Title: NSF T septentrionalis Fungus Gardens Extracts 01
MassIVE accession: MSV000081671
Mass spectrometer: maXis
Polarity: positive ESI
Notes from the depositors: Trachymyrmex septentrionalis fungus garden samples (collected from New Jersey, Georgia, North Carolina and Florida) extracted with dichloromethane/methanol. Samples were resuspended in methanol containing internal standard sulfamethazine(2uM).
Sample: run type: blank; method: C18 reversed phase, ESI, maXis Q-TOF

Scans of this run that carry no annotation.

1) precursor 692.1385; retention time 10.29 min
692.1332 <999> 689.6874 <73> 689.5063 <147> 689.3689 <65>
597.4744 <120> 585.0273 <70> 577.5327 <120> 576.5090 <104>
575.5010 <417> 414.2267 <76> 358.0684 <317> 357.0648 <170>
356.0765 <296> 329.9709 <78> 306.0072 <70> 303.0251 <63>
302.0674 <104> 301.0655 <157> 300.0726 <106> 299.0606 <100>
281.0554 <110> 267.0000 <99> 239.2311 <88> 231.1339 <92>
227.0340 <101> 226.0454 <63> 225.0804 <82> 223.0678 <86>

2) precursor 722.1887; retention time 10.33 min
722.1851 <630> 432.0894 <218> 431.0862 <515> 375.0752 <154>
362.0246 <204> 361.0244 <741> 360.0305 <219> 359.0661 <312>
359.0273 <308> 358.0695 <742> 357.0688 <999> 356.0696 <755>
355.0694 <670> 343.0122 <269> 341.0230 <165> 303.0565 <161>
301.0611 <413> 300.0649 <184> 299.0598 <425> 287.0086 <259>
285.0122 <295> 268.9926 <170> 239.0766 <521> 238.0779 <347>
237.0784 <715> 227.0353 <254> 226.0441 <167> 224.0644 <170>

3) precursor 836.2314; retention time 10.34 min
814.9246 <116> 799.4764 <96> 751.1697 <90> 628.4457 <105>
563.0876 <119> 555.3058 <115> 549.4923 <110> 519.2117 <111>
507.3618 <110> 475.0031 <114> 429.0861 <273> 415.0370 <196>
373.0783 <88> 360.0309 <94> 359.0419 <111> 357.0693 <212>
356.0657 <174> 355.0707 <999> 299.0791 <188> 297.0825 <132>
296.1139 <134> 287.9967 <119> 282.0394 <94> 274.0408 <113>
267.9538 <118> 239.0944 <116> 229.0270 <99> 225.0543 <128>

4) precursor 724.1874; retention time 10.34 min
724.1810 <375> 722.3220 <100> 722.1808 <999> 721.6406 <148>
721.1847 <824> 671.1723 <76> 667.5636 <76> 664.4461 <93>
663.4471 <149> 607.4069 <167> 605.5385 <147> 604.5477 <140>
432.0809 <113> 419.0421 <95> 374.0912 <95> 360.0859 <110>
359.0280 <152> 358.0680 <86> 357.0691 <270> 355.0706 <128>
301.0890 <100> 301.0568 <164> 297.1010 <75> 278.1944 <140>
277.1740 <85> 239.0806 <116> 224.0657 <95> 191.1793 <96>

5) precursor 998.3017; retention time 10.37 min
779.9452 <76> 503.1105 <130> 445.1302 <80> 431.0790 <98>
430.0910 <289> 429.0912 <563> 415.0316 <97> 374.0803 <100>
373.0962 <208> 372.0966 <268> 371.1001 <517> 362.0218 <71>
361.0252 <85> 360.0294 <151> 359.0751 <88> 359.0275 <463>
357.0671 <195> 356.0672 <541> 355.0714 <999> 342.0393 <77>
341.0187 <123> 300.0578 <112> 299.0598 <238> 285.0094 <153>
284.0321 <84> 281.0507 <102> 225.0411 <137> 223.0647 <248>

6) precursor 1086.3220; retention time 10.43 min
1084.1991 <234> 1083.2054 <119> 1082.1829 <189> 891.0078 <106>
505.1043 <215> 503.1026 <117> 462.9380 <124> 447.1049 <109>
445.1190 <250> 430.0962 <94> 429.0995 <107> 385.1188 <102>
373.0901 <117> 372.0962 <250> 371.1085 <177> 361.0303 <91>
359.0353 <151> 356.0746 <109> 355.0665 <999> 311.0966 <241>
300.0676 <99> 299.0602 <158> 297.0765 <90> 270.9707 <106>
263.1494 <174> 255.0853 <111> 239.1165 <143> 223.0656 <366>

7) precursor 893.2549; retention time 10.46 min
617.5204 <54> 591.4902 <45> 431.0870 <66> 430.0852 <64>
429.0860 <253> 417.0256 <78> 416.0342 <78> 415.0320 <130>
373.0744 <68> 371.1026 <57> 360.0228 <70> 359.0289 <271>
357.0693 <273> 356.0706 <402> 355.0692 <999> 344.9793 <42>
342.0198 <52> 341.0161 <100> 300.0615 <77> 299.0600 <227>
297.0812 <59> 285.0107 <204> 281.0524 <135> 239.0945 <155>
225.0459 <80> 223.0620 <112> 221.0790 <62>

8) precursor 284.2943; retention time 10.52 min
284.2923 <999> 282.2823 <179> 282.2258 <196> 240.8848 <138>
238.8690 <131> 225.1538 <118> 217.8878 <108> 212.2004 <96>
205.1178 <110> 200.2018 <75> 188.1404 <147> 187.1502 <144>
184.0847 <108> 168.0724 <149>

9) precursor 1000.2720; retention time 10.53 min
446.1187 <53> 445.1160 <62> 431.0859 <117> 430.0930 <189>
429.0881 <648> 373.0861 <79> 372.0988 <62> 371.1022 <259>
361.0225 <81> 360.0260 <99> 359.0261 <286> 357.0677 <186>
356.0711 <361> 355.0696 <999> 341.0155 <47> 301.0580 <153>
300.0581 <108> 299.0610 <539> 297.0815 <66> 285.0102 <93>
281.0524 <130> 225.0432 <159> 224.0628 <72> 223.0633 <322>

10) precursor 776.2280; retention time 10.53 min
774.7010 <155> 774.5555 <234> 773.5727 <187> 757.5226 <187>
754.7673 <176> 716.5322 <179> 709.9745 <155> 643.4148 <168>
445.0850 <147> 431.0835 <153> 429.0887 <289> 374.0961 <164>
372.0938 <147> 371.1041 <270> 359.0331 <674> 357.0637 <249>
356.0659 <366> 355.0670 <999> 341.0363 <151> 341.0193 <147>
303.0271 <215> 299.2643 <170> 299.0645 <739> 291.2152 <142>
266.9947 <170> 239.0928 <210> 225.0386 <421> 223.0622 <423>

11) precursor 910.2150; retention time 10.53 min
855.2083 <159> 770.9072 <110> 761.6730 <110> 580.0955 <116>
565.0772 <137> 563.0651 <359> 547.7142 <147> 493.0056 <108>
490.0558 <198> 489.0609 <227> 476.0012 <149> 475.0065 <481>
430.0859 <299> 429.0949 <146> 419.9960 <110> 418.9998 <195>
416.0406 <233> 415.0367 <254> 400.9798 <194> 371.1074 <115>
359.0216 <523> 356.0759 <246> 355.0674 <999> 344.9722 <198>
341.0105 <135> 299.0612 <217> 266.9964 <204> 225.0510 <112>

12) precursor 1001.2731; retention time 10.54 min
503.1096 <62> 475.0023 <70> 445.1139 <192> 432.0851 <110>
431.0916 <179> 430.0854 <375> 429.0872 <506> 415.0428 <84>
374.1000 <78> 373.0756 <156> 372.1037 <208> 371.1078 <294>
360.0366 <226> 359.0278 <458> 357.0703 <397> 356.0695 <407>
355.0715 <999> 341.0330 <97> 300.0606 <174> 299.0615 <409>
297.0829 <61> 286.0103 <106> 285.0133 <137> 283.0518 <84>
282.0643 <74> 281.0507 <214> 225.0467 <89> 223.0657 <319>

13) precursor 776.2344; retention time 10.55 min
774.6762 <120> 774.6163 <148> 739.4465 <133> 693.9822 <156>
448.0674 <115> 446.1248 <121> 432.1088 <158> 429.0932 <316>
416.0447 <201> 410.7733 <175> 384.0731 <128> 374.0747 <120>
373.0757 <318> 371.0912 <131> 371.0642 <138> 359.0297 <180>
356.0738 <341> 355.0672 <999> 313.2027 <135> 299.0627 <236>
293.2283 <153> 290.9404 <121> 285.0095 <170> 283.2613 <146>
272.2608 <138> 268.9909 <161> 237.1188 <200> 223.0644 <291>

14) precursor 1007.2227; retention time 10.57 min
1007.2279 <849> 1005.2281 <999> 778.2477 <106> 447.1055 <86>
433.0844 <154> 432.0845 <83> 431.0853 <500> 430.0891 <240>
429.0833 <123> 415.0342 <134> 375.0709 <94> 374.0778 <94>
372.1005 <230> 361.0334 <84> 360.0457 <93> 359.0687 <139>
358.0649 <205> 357.0697 <477> 356.0699 <240> 355.0703 <256>
341.0208 <179> 302.0602 <115> 299.0697 <158> 285.0114 <174>
282.0531 <115> 237.0812 <82> 223.0886 <84> 223.0629 <324>

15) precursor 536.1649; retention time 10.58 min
416.0377 <58> 415.0367 <144> 359.0279 <135> 345.9771 <64>
344.9758 <264> 341.0168 <54> 326.9670 <125> 301.0594 <107>
300.0617 <250> 299.0612 <999> 283.0352 <50> 282.0529 <77>
281.0511 <320> 239.0951 <97> 225.0427 <91> 223.0643 <50>
221.0847 <45>

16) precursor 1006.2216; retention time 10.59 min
1006.2288 <856> 505.1282 <176> 433.0853 <182> 432.0821 <184>
431.0861 <596> 430.1068 <147> 429.0820 <358> 423.0051 <132>
417.0216 <139> 375.0858 <133> 374.1006 <122> 373.0984 <209>
372.1125 <141> 371.1778 <130> 371.1000 <166> 361.0410 <178>
360.0522 <137> 358.0634 <136> 357.0670 <324> 356.0732 <348>
355.0656 <999> 343.0154 <122> 302.0658 <123> 300.0638 <178>
299.0600 <491> 270.9724 <130> 225.0715 <170> 223.0641 <136>

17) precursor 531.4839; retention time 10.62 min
531.4859 <711> 529.5622 <78> 529.5284 <114> 490.4690 <93>
459.4096 <124> 433.0376 <118> 415.0423 <250> 398.9955 <92>
359.0400 <148> 344.9787 <290> 341.0099 <149> 326.9673 <261>
324.9886 <123> 310.7859 <71> 305.0864 <121> 299.0624 <999>
285.0138 <115> 283.0284 <92> 282.0439 <105> 281.0543 <194>
267.0039 <194> 265.0148 <75> 239.0954 <103> 227.0184 <139>
225.0392 <235> 221.0861 <123> 209.0060 <95>

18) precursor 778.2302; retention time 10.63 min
776.6401 <159> 760.5879 <94> 693.9757 <118> 494.4831 <90>
431.0885 <77> 429.0849 <191> 422.3899 <86> 415.0370 <90>
374.0726 <80> 373.0801 <171> 372.1255 <80> 371.1004 <181>
361.0298 <105> 359.0303 <580> 357.0720 <385> 356.0730 <254>
355.0715 <999> 341.0250 <81> 303.0229 <114> 300.0672 <86>
299.0636 <461> 285.0103 <389> 281.0539 <171> 233.1770 <76>
225.0395 <389> 223.0622 <188> 206.0168 <94> 205.1962 <78>

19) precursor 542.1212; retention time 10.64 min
542.1214 <999> 419.0322 <38> 418.0439 <62> 362.0246 <69>
361.0253 <63> 347.9670 <36> 346.9746 <89> 345.9822 <39>
344.9790 <32> 328.9626 <65> 326.9655 <32> 305.0546 <29>
304.0645 <35> 303.0565 <86> 302.0605 <154> 301.0619 <272>
300.0630 <140> 299.0654 <132> 286.0393 <31> 284.0432 <54>
283.0496 <110> 282.0547 <73> 281.0486 <45> 242.0925 <30>
241.0920 <71> 226.0542 <33> 225.0497 <30> 209.0341 <32>

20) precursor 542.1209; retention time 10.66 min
542.1224 <999> 418.0403 <76> 417.0361 <69> 362.0278 <77>
349.9636 <42> 348.9698 <42> 347.9733 <117> 346.9769 <92>
345.9731 <50> 344.0074 <37> 329.9722 <49> 303.0578 <105>
302.0599 <217> 301.0593 <415> 300.0621 <159> 299.0628 <181>
285.0447 <86> 284.0485 <48> 284.0307 <37> 283.0468 <127>
282.0532 <194> 281.0513 <90> 247.0165 <37> 241.0997 <88>
228.0470 <53> 226.0426 <53> 225.0472 <58> 224.0636 <47>

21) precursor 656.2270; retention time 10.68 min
311.0991 <69> 239.0788 <110> 238.0799 <241> 237.0793 <999>
223.0663 <53>

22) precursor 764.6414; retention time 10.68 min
764.6364 <999> 762.6196 <111> 761.6303 <54> 760.5456 <29>
689.5552 <27> 675.5809 <42> 675.5410 <23> 674.5370 <79>
673.5352 <93> 642.9597 <34> 637.3613 <23> 623.7645 <22>
577.5563 <33> 575.5009 <68> 503.4235 <36> 502.4125 <177>
501.3942 <52> 500.3948 <261> 499.3701 <24> 498.3689 <31>
490.0558 <27> 480.3744 <83> 441.2504 <22> 376.0641 <22>
355.2034 <24> 355.0768 <38> 342.1941 <27> 236.1476 <40>

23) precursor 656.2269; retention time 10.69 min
311.1010 <75> 299.0601 <47> 239.0775 <130> 238.0802 <147>
237.0793 <999> 223.0628 <44>

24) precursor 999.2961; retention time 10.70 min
809.0004 <107> 505.0628 <96> 447.1173 <99> 446.1178 <99>
445.1227 <131> 430.0842 <390> 429.1002 <325> 419.9796 <104>
416.0386 <117> 373.0771 <157> 372.0973 <549> 371.0934 <267>
361.0246 <233> 360.0096 <165> 359.0406 <288> 357.0671 <457>
356.0695 <478> 355.0712 <999> 341.0287 <189> 339.0318 <133>
301.0558 <204> 299.1570 <165> 299.0804 <117> 299.0575 <133>
285.0265 <133> 285.0069 <134> 282.0531 <142> 221.0840 <113>

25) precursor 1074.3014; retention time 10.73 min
520.1182 <71> 503.1016 <67> 447.1404 <61> 445.1260 <152>
432.2279 <69> 431.0851 <162> 430.0893 <106> 429.0970 <318>
415.0360 <84> 373.1086 <66> 373.0798 <58> 372.1026 <106>
371.0994 <274> 360.0359 <112> 359.0265 <166> 357.0739 <336>
356.0760 <130> 355.0705 <999> 341.0250 <179> 300.0596 <91>
299.0576 <446> 285.0105 <183> 283.0265 <79> 281.0844 <60>
281.0482 <166> 267.0004 <119> 225.0397 <134> 223.0615 <159>

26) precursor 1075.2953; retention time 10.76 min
503.1167 <139> 447.0933 <54> 446.1140 <73> 445.1176 <299>
432.1023 <104> 431.0823 <189> 430.0909 <194> 429.0898 <335>
415.0321 <102> 373.0988 <94> 372.1011 <193> 371.1025 <436>
362.0268 <93> 360.0316 <177> 359.0328 <203> 357.0663 <226>
356.0687 <317> 355.0685 <999> 303.0276 <67> 300.0597 <111>
299.0654 <267> 297.0856 <95> 285.0082 <87> 281.0531 <112>
266.9941 <86> 240.1083 <54> 224.0637 <104> 223.0650 <78>

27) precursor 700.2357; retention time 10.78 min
625.5185 <63> 475.2984 <64> 430.0844 <124> 429.0842 <167>
412.3000 <64> 371.1011 <61> 364.3612 <62> 361.0259 <64>
360.0239 <165> 359.0736 <75> 359.0233 <595> 358.0855 <61>
357.0655 <249> 356.0710 <376> 355.0716 <999> 341.0205 <140>
304.0285 <67> 303.0193 <119> 301.0603 <102> 300.0642 <181>
299.0631 <699> 287.0188 <61> 285.0115 <318> 283.0616 <82>
281.0511 <358> 239.0912 <100> 225.0445 <290> 223.0635 <234>

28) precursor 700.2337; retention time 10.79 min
430.0883 <42> 429.0878 <91> 373.0810 <112> 371.1010 <116>
361.0264 <73> 360.0262 <87> 359.0276 <335> 357.0670 <211>
356.0699 <376> 355.0685 <999> 342.0154 <41> 341.0180 <147>
303.0227 <68> 301.0643 <55> 300.0615 <137> 299.0614 <616>
287.0086 <47> 286.0087 <103> 285.0098 <225> 281.0498 <112>
266.9974 <69> 239.0972 <58> 227.0267 <49> 226.0435 <59>
225.0426 <229> 224.0633 <42> 223.0635 <206>

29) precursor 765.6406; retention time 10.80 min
765.6422 <999> 762.6111 <74> 707.1943 <97> 706.1949 <111>
705.1888 <94> 502.4091 <317> 500.3951 <224> 499.3794 <71>
498.3812 <98> 430.1013 <73> 372.0950 <91> 361.0243 <235>
358.0735 <301> 357.0690 <334> 356.0696 <71> 355.0697 <535>
343.0209 <121> 303.0181 <91> 302.0561 <153> 301.0656 <151>
300.0630 <236> 299.0585 <168> 287.0092 <125> 285.0161 <133>
281.0472 <81> 226.0616 <124> 225.0461 <83> 223.0638 <272>

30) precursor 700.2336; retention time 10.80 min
430.0871 <47> 429.0888 <127> 373.0791 <81> 371.0986 <121>
361.0227 <52> 360.0285 <135> 359.0280 <433> 357.0673 <161>
356.0699 <379> 355.0691 <999> 341.0158 <141> 303.0205 <66>
301.0595 <51> 300.0619 <146> 299.0619 <492> 297.0811 <84>
286.0125 <86> 285.0099 <306> 281.0500 <132> 266.9985 <80>
239.0946 <45> 225.0421 <137> 223.0634 <218>

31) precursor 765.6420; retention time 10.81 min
765.6419 <999> 763.6295 <134> 763.4692 <99> 762.6245 <223>
706.1946 <93> 623.4985 <99> 503.4085 <118> 502.4059 <566>
501.3924 <166> 500.3915 <137> 498.3873 <123> 373.0984 <105>
372.0958 <95> 359.0254 <111> 358.0694 <225> 357.0698 <138>
356.0630 <157> 355.0673 <114> 302.0554 <172> 301.0660 <117>
299.0609 <510> 287.0037 <112> 285.0092 <95> 236.1452 <162>
227.0420 <95> 226.0396 <124> 224.0684 <117> 223.0638 <199>

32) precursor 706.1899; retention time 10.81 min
431.0943 <123> 418.0359 <184> 374.0871 <153> 362.0204 <141>
361.0271 <270> 360.0283 <199> 359.0591 <122> 359.0284 <178>
358.0681 <524> 357.0694 <999> 356.0761 <552> 355.0705 <325>
343.0159 <298> 303.0189 <187> 302.0558 <163> 301.0646 <446>
299.0599 <428> 288.0160 <135> 287.0085 <313> 286.0103 <133>
285.0045 <140> 281.0493 <198> 269.0018 <165> 267.0002 <184>
227.0292 <172> 224.0619 <172> 223.0637 <179> 209.0301 <124>

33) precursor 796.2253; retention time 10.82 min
432.0888 <155> 431.0892 <226> 430.0881 <232> 429.0894 <140>
417.0390 <180> 374.0850 <135> 373.1046 <129> 371.1047 <144>
362.0288 <146> 361.0278 <522> 360.0251 <276> 359.0681 <261>
359.0276 <416> 358.0674 <452> 357.0670 <999> 356.0697 <667>
355.0674 <719> 342.0210 <223> 302.0605 <134> 301.0604 <542>
300.0622 <255> 299.0616 <306> 285.0081 <193> 239.0783 <357>
238.0782 <422> 237.0801 <657> 225.0425 <186> 223.0628 <148>

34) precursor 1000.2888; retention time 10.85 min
503.1020 <119> 431.0847 <234> 430.0912 <364> 429.0897 <464>
415.0325 <245> 375.0842 <88> 373.0968 <189> 372.1023 <261>
371.1024 <443> 361.0268 <98> 360.0346 <187> 359.0286 <859>
358.0677 <87> 357.0634 <234> 356.0689 <683> 355.0714 <999>
343.0110 <71> 341.0146 <200> 303.0229 <86> 300.0622 <245>
299.0638 <213> 286.0094 <71> 266.9973 <88> 245.0220 <86>
240.0954 <77> 227.0304 <93> 225.0407 <106> 223.0639 <115>

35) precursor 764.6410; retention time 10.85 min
764.6386 <999> 762.6331 <217> 760.6298 <48> 740.9601 <52>
687.5652 <142> 686.5726 <48> 674.5369 <50> 563.5007 <43>
503.4144 <95> 502.4026 <175> 500.4128 <87> 498.3774 <166>
482.3822 <104> 431.1733 <55> 395.2393 <40> 361.0314 <83>
357.0597 <78> 356.0697 <84> 355.0695 <218> 344.0339 <39>
323.2749 <43> 300.0662 <43> 299.0611 <104> 281.0581 <38>
236.1475 <38> 225.0417 <55> 209.0277 <48> 203.0950 <60>

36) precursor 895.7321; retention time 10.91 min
895.7274 <999> 893.7235 <262> 867.1387 <166> 839.5686 <87>
761.5954 <105> 642.4005 <138> 640.4954 <84> 617.5228 <107>
613.5018 <92> 611.9856 <150> 597.4811 <107> 595.4750 <110>
592.5099 <89> 577.5103 <87> 565.2562 <115> 536.9642 <95>
487.2941 <135> 347.1351 <114> 339.2981 <97> 321.2786 <148>
319.2284 <109> 301.0670 <125> 285.1219 <104> 285.0094 <130>
263.2318 <89> 239.0919 <163> 234.1825 <87> 175.1320 <95>

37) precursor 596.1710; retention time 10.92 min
594.5773 <154> 594.5444 <185> 593.4366 <128> 575.5569 <102>
422.0026 <114> 418.9929 <264> 415.0369 <212> 405.9518 <100>
401.9896 <164> 400.9971 <100> 373.0809 <100> 357.0650 <130>
356.0828 <153> 355.0699 <999> 326.9641 <235> 310.3109 <216>
303.0332 <119> 300.0702 <142> 299.0589 <568> 285.0105 <659>
283.0286 <168> 281.0520 <171> 272.9947 <139> 268.9846 <173>
267.0097 <140> 239.0940 <154> 222.0801 <117> 221.0878 <190>

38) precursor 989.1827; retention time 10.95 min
934.2260 <158> 933.2224 <311> 932.2306 <245> 931.2252 <682>
930.2263 <630> 929.2277 <999> 541.1169 <87>

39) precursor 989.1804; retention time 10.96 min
934.2598 <74> 933.2272 <200> 932.2295 <451> 931.2214 <626>
930.2311 <867> 929.2245 <999> 544.1128 <42> 541.1270 <47>
359.0476 <42> 343.0490 <53> 342.2157 <52> 342.0129 <47>
299.0667 <66> 239.0938 <52> 221.0152 <42>

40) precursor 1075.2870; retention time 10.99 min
629.4210 <104> 503.1178 <241> 431.0864 <118> 430.0887 <344>
429.0887 <877> 374.1008 <100> 373.0857 <175> 372.1028 <204>
371.1026 <605> 360.0264 <244> 359.0208 <195> 357.0652 <130>
356.0706 <634> 355.1029 <186> 355.0695 <999> 341.0126 <150>
301.0611 <217> 300.2200 <153> 300.1634 <102> 299.0611 <526>
298.0831 <95> 297.0892 <382> 286.0033 <129> 285.0070 <181>
281.0496 <410> 225.0379 <212> 223.0626 <398> 208.8947 <122>

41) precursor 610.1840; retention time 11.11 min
418.9942 <249> 415.0481 <182> 400.9850 <270> 374.0876 <82>
373.0847 <69> 359.0261 <82> 358.0773 <70> 357.0670 <278>
356.0682 <773> 355.0675 <999> 345.9721 <154> 344.9739 <118>
327.9596 <72> 326.9674 <109> 303.0208 <100> 300.0623 <141>
299.0630 <526> 288.0067 <72> 287.1119 <90> 287.0001 <76>
286.0131 <145> 285.0072 <626> 281.0547 <248> 268.9761 <99>
266.9986 <323> 239.0942 <401> 225.0417 <73> 221.0843 <360>

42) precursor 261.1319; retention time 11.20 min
261.1337 <999> 220.1702 <186> 203.1510 <92> 187.0481 <90>
185.1065 <118> 184.0958 <94>

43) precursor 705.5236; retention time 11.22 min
705.5272 <999> 703.5436 <104> 690.5544 <128> 669.3782 <92>
589.5020 <164> 576.4739 <112> 509.4461 <133> 495.4356 <213>
493.0626 <141> 488.3421 <98> 478.3492 <125> 462.2927 <145>
446.3442 <123> 429.0819 <142> 420.2850 <104> 359.0217 <201>
358.0618 <218> 356.0670 <205> 355.0611 <114> 343.2112 <139>
331.3046 <138> 302.2174 <128> 298.2736 <172> 285.0184 <122>
283.2686 <122> 239.0875 <130> 225.0442 <125> 187.1447 <133>

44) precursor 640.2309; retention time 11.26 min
638.5886 <49> 637.4360 <42> 611.3846 <104> 579.4675 <54>
375.2401 <71> 363.3130 <54> 312.1071 <104> 311.0989 <46>
299.0618 <71> 283.2640 <45> 281.1513 <62> 266.0141 <74>
239.0757 <191> 238.0785 <364> 237.0816 <999> 223.0618 <47>

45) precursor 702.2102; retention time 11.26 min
680.4258 <111> 603.5363 <219> 601.4955 <146> 573.0345 <177>
567.4296 <175> 415.4009 <149> 415.0377 <133> 381.0138 <166>
360.0368 <155> 359.0331 <332> 357.0872 <217> 356.0752 <151>
355.0705 <999> 351.1317 <216> 344.0073 <112> 341.0143 <262>
311.0947 <122> 300.0597 <122> 299.0604 <212> 270.9965 <133>
268.9916 <168> 266.9972 <125> 257.1897 <175> 256.0868 <112>
248.0704 <109> 245.1119 <114> 237.0806 <273> 225.0342 <129>

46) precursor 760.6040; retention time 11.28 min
760.6047 <603> 758.0109 <138> 687.6008 <150> 687.5710 <134>
675.5323 <195> 674.5392 <398> 673.6074 <175> 673.5383 <999>
657.5348 <178> 502.4146 <333> 500.3959 <132> 480.3534 <130>
430.0925 <204> 429.1017 <190> 416.0481 <192> 415.0353 <127>
361.0248 <134> 360.0288 <198> 356.0699 <333> 346.9858 <135>
341.0106 <173> 335.2213 <161> 301.0587 <129> 300.0623 <319>
299.0584 <439> 285.0054 <124> 281.0490 <364> 225.0522 <164>

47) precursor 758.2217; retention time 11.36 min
503.1067 <113> 431.0886 <63> 430.0868 <92> 429.0883 <152>
417.0332 <74> 416.0353 <156> 415.0358 <362> 361.0262 <87>
360.0271 <236> 359.0293 <499> 357.0722 <63> 356.0695 <97>
355.0690 <324> 344.9743 <58> 342.0134 <50> 341.0166 <163>
301.0630 <101> 300.0645 <215> 299.0616 <999> 285.0086 <70>
282.0494 <49> 281.0515 <275> 240.0981 <90> 239.0963 <326>
225.0437 <153> 221.0869 <110> 207.0325 <42>

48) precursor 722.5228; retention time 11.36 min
720.4787 <59> 719.7048 <77> 687.7418 <83> 685.4339 <999>
683.3984 <58> 677.5803 <57> 665.4528 <134> 663.4557 <180>
609.3846 <61> 608.3860 <295> 607.3918 <422> 606.5291 <58>
603.5455 <79> 603.4912 <78> 554.3304 <60> 553.3296 <103>
552.3312 <517> 551.3315 <896> 496.2676 <224> 495.2656 <481>
493.1283 <88> 488.3856 <45> 460.3735 <105> 383.1413 <74>
313.1973 <79> 248.1002 <80> 237.0766 <81> 204.1806 <73>

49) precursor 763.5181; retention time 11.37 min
673.5377 <161> 504.1104 <185> 503.1018 <175> 431.0894 <219>
430.0872 <139> 418.0363 <149> 417.0321 <492> 416.0396 <354>
415.0415 <152> 362.0262 <157> 361.0258 <545> 360.0308 <340>
359.0308 <332> 358.0731 <147> 357.0750 <334> 355.0664 <197>
343.0163 <314> 341.0191 <210> 302.0620 <245> 301.0596 <754>
300.0636 <516> 299.0604 <999> 283.0478 <307> 281.0516 <194>
241.0915 <176> 239.0946 <484> 225.0449 <223> 222.0837 <128>

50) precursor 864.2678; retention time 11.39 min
445.1214 <42> 430.0906 <124> 429.0900 <294> 415.0360 <103>
373.0826 <110> 372.1019 <45> 371.1003 <214> 361.0293 <54>
360.0284 <133> 359.0297 <436> 357.0692 <218> 356.0710 <380>
355.0704 <999> 343.0169 <44> 341.0172 <120> 301.0593 <50>
300.0667 <95> 299.0620 <410> 297.0837 <42> 286.0138 <50>
285.0110 <172> 281.0537 <104> 239.0918 <80> 238.0796 <119>
237.0798 <579> 225.0419 <98> 224.0681 <52> 223.0652 <92>

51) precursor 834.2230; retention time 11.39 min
780.2158 <60> 431.0892 <57> 430.0883 <101> 429.0913 <133>
374.0804 <63> 373.0777 <152> 372.0999 <67> 371.0990 <300>
361.0209 <82> 360.0333 <81> 359.0316 <296> 357.0697 <178>
356.0699 <378> 355.0705 <999> 342.0132 <51> 341.0132 <125>
303.0198 <93> 300.0644 <81> 299.0620 <394> 297.0821 <76>
285.0084 <85> 282.0492 <47> 281.0488 <163> 268.9837 <71>
267.0026 <54> 225.0423 <119> 224.0678 <61> 223.0661 <212>
